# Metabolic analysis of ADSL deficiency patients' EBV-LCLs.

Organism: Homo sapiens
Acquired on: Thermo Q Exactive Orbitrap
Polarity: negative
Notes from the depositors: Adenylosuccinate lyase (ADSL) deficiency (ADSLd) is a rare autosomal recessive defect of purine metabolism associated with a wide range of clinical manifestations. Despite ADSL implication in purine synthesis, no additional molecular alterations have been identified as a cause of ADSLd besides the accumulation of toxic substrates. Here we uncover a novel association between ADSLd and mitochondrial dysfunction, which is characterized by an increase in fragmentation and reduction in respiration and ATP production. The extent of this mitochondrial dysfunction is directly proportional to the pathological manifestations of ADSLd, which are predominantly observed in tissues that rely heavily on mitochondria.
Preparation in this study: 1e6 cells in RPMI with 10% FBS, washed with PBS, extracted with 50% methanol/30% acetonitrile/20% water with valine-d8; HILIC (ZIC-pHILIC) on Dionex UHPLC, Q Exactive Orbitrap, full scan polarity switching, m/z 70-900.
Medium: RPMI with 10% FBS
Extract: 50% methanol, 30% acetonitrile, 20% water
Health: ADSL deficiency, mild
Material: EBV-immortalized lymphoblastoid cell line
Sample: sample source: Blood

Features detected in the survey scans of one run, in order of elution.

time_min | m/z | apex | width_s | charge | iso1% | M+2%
11.27 | 184.038 | 6.7e4 | 14 | - | - | -
11.27 | 382.101 | 6.7e4 | 10 | - | - | -
11.27 | 257.103 | 5.2e4 | 29 | - | - | -
11.29 | 190.018 | 5.3e5 | 14 | - | - | -
11.29 | 343.064 | 6.3e4 | 11 | - | - | -
11.29 | 181.072 | 5.7e4 | 20 | - | - | -
11.29 | 149.046 | 5.4e4 | 51 | - | - | -
11.31 | 117.019 | 5.0e5 | 49 | - | - | -
11.31 | 236.078 | 1.2e5 | 14 | - | - | -
11.31 | 363.091 | 1.0e5 | 10 | - | - | -
11.31 | 393.988 | 6.8e4 | 16 | - | - | -
11.31 | 87.020 | 5.3e4 | 52 | - | - | -
11.31 | 350.041 | 5.3e4 | 22 | - | - | -
11.33 | 334.126 | 4.7e5 | 10 | 1 | 15 | -
11.33 | 300.049 | 4.6e5 | 10 | 1 | 10 | -
11.33 | 404.105 | 3.5e5 | 9 | 1 | 17 | -
11.33 | 411.090 | 6.1e4 | 9 | - | - | -
11.33 | 421.036 | 5.3e4 | 5 | - | - | -
11.35 | 319.126 | 4.5e5 | 11 | 1 | 13 | -
11.35 | 94.993 | 1.1e5 | 14 | - | - | -
11.35 | 126.056 | 7.4e4 | 42 | - | - | -
11.35 | 193.087 | 4.8e4 | 25 | - | - | -
11.37 | 187.997 | 6.4e4 | 10 | - | - | -
11.37 | 123.045 | 4.8e4 | 18 | - | - | -
11.40 | 164.035 | 2.3e5 | 76 | - | - | -
11.42 | 154.947 | 6.8e5 | 39 | - | - | -
11.42 | 173.957 | 5.7e5 | 25 | 1 | 14 | -
11.42 | 171.006 | 1.9e5 | 10 | - | - | -
11.42 | 229.083 | 1.0e5 | 11 | - | - | -
11.42 | 169.051 | 5.5e4 | 18 | - | - | -
11.42 | 239.093 | 5.2e4 | 25 | - | - | -
11.44 | 76.970 | 4.2e5 | 11 | - | - | -
11.44 | 235.954 | 2.6e5 | 18 | - | - | -
11.44 | 142.917 | 1.6e5 | 19 | - | - | -
11.44 | 146.966 | 1.4e5 | 14 | - | - | -
11.44 | 252.884 | 1.3e5 | 19 | - | - | -
11.44 | 94.993 | 1.3e5 | 5 | - | - | -
11.44 | 219.208 | 5.6e4 | 27 | - | - | -
11.44 | 283.078 | 5.2e4 | 24 | - | - | -
11.44 | 269.140 | 4.8e4 | 76 | - | - | -
11.46 | 184.968 | 3.0e5 | 56 | - | - | -
11.46 | 274.105 | 2.6e5 | 10 | - | - | -
11.46 | 195.906 | 2.4e5 | 20 | - | - | -
11.46 | 294.904 | 1.9e5 | 20 | - | - | -
11.46 | 143.916 | 1.8e5 | 14 | - | - | -
11.46 | 272.884 | 1.5e5 | 18 | - | - | -
11.46 | 219.164 | 9.9e4 | 18 | - | - | -
11.46 | 137.024 | 8.6e4 | 66 | - | - | -
11.46 | 192.911 | 7.8e4 | 21 | - | - | -
11.46 | 312.915 | 7.3e4 | 16 | - | - | -
11.46 | 94.971 | 6.6e4 | 34 | - | - | -
11.46 | 117.015 | 5.7e4 | 8 | - | - | -
11.46 | 219.141 | 5.7e4 | 23 | - | - | -
11.46 | 272.922 | 5.0e4 | 20 | - | - | -
11.48 | 228.932 | 4.6e5 | 20 | - | - | -
11.48 | 174.955 | 3.6e5 | 23 | - | - | -
11.48 | 253.050 | 1.8e5 | 9 | - | - | -
11.48 | 140.919 | 1.5e5 | 24 | - | - | -
11.48 | 222.915 | 1.4e5 | 24 | - | - | -
11.48 | 254.882 | 1.3e5 | 18 | - | - | -
11.48 | 262.908 | 1.1e5 | 15 | - | - | -
11.48 | 400.868 | 9.4e4 | 14 | - | - | -
11.48 | 328.880 | 9.2e4 | 18 | - | - | -
11.48 | 267.160 | 5.2e4 | 42 | - | - | -
11.48 | 153.056 | 4.7e4 | 37 | - | - | -
11.50 | 73.030 | 5.7e5 | 28 | - | - | -
11.50 | 80.917 | 2.8e5 | 33 | - | - | -
11.50 | 193.035 | 2.7e5 | 20 | - | - | -
11.50 | 99.009 | 2.2e5 | 19 | - | - | -
11.50 | 178.815 | 1.6e5 | 18 | - | - | -
11.50 | 233.924 | 1.1e5 | 16 | - | - | -
11.50 | 176.817 | 1.1e5 | 18 | - | - | -
11.50 | 222.765 | 8.6e4 | 23 | - | - | -
11.50 | 155.947 | 7.0e4 | 20 | - | - | -
11.50 | 268.925 | 7.0e4 | 19 | - | - | -
11.50 | 239.017 | 5.4e4 | 28 | - | - | -
11.50 | 208.098 | 5.2e4 | 34 | - | - | -
11.50 | 394.851 | 5.2e4 | 11 | - | - | -
11.50 | 273.883 | 5.0e4 | 10 | - | - | -
11.52 | 103.004 | 2.3e5 | 14 | - | - | -
11.52 | 334.897 | 1.6e5 | 18 | - | - | -
11.52 | 487.101 | 1.4e5 | 9 | - | - | -
11.52 | 132.868 | 8.4e4 | 11 | - | - | -
11.52 | 83.036 | 7.7e4 | 30 | - | - | -
11.52 | 224.763 | 6.1e4 | 16 | - | - | -
11.52 | 234.922 | 6.0e4 | 18 | - | - | -
11.52 | 196.903 | 5.6e4 | 18 | - | - | -
11.52 | 160.949 | 5.5e4 | 32 | - | - | -
11.54 | 244.906 | 5.2e4 | 16 | - | - | -
11.56 | 166.957 | 1.7e5 | 80 | - | - | -
11.56 | 206.047 | 8.7e4 | 29 | - | - | -
11.56 | 258.039 | 8.1e4 | 8 | - | - | -
11.56 | 203.067 | 6.3e4 | 18 | - | - | -
11.56 | 123.009 | 4.8e4 | 30 | - | - | -
11.58 | 87.009 | 3.4e5 | 5 | - | - | -
11.58 | 558.065 | 2.3e5 | 10 | - | - | -
11.58 | 219.164 | 1.0e5 | 5 | - | - | -
11.58 | 259.023 | 8.5e4 | 10 | - | - | -
11.58 | 209.082 | 6.1e4 | 27 | - | - | -
11.58 | 346.995 | 5.9e4 | 14 | - | - | -
